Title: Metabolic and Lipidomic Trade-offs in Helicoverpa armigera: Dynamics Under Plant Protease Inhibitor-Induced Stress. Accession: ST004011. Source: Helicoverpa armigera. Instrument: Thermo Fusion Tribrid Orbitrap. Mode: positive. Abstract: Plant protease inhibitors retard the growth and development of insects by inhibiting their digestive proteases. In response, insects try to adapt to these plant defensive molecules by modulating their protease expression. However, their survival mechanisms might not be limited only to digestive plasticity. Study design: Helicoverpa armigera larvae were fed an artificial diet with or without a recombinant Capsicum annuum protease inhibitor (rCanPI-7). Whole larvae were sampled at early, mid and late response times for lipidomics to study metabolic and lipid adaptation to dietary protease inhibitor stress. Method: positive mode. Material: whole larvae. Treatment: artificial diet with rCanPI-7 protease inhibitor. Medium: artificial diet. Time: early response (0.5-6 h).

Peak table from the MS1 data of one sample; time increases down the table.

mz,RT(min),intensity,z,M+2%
531.2535,0.75,7.3e4,-,-
435.2210,0.75,7.2e4,-,-
309.1077,0.75,6.8e4,-,-
285.0738,0.75,6.5e4,-,-
411.3190,0.75,6.2e4,-,-
339.1181,0.75,6.2e4,-,-
265.0818,0.75,5.9e4,-,-
409.3034,0.75,5.7e4,-,-
424.2053,0.75,5.6e4,-,-
353.1337,0.75,5.5e4,-,-
267.0975,0.75,5.2e4,-,-
343.1131,0.75,4.6e4,-,-
299.1234,0.75,4.5e4,-,-
290.2055,0.75,4.3e4,-,-
412.2432,0.78,4.8e5,1,-
474.1607,0.78,3.1e5,1,-
436.2050,0.78,2.6e5,1,-
311.1234,0.78,2.0e5,-,-
385.1961,0.78,1.9e5,1,-
381.1648,0.78,1.8e5,-,-
313.1390,0.78,1.5e5,-,-
330.1942,0.78,1.2e5,-,-
341.1338,0.78,1.1e5,-,-
455.2012,0.78,9.1e4,-,-
548.2950,0.78,8.2e4,-,-
260.2202,0.78,7.4e4,-,-
399.1752,0.78,7.3e4,-,-
413.1545,0.78,7.1e4,-,-
415.1700,0.78,6.7e4,-,-
457.2169,0.78,6.7e4,-,-
397.1597,0.78,6.5e4,-,-
288.1786,0.78,6.1e4,-,-
410.2276,0.78,5.6e4,-,-
367.2065,0.78,5.5e4,-,-
327.1182,0.78,5.4e4,-,-
327.1547,0.78,5.2e4,-,-
297.1078,0.78,5.1e4,-,-
373.2671,0.78,5.1e4,-,-
421.2668,0.78,4.6e4,-,-
325.1389,0.78,4.5e4,-,-
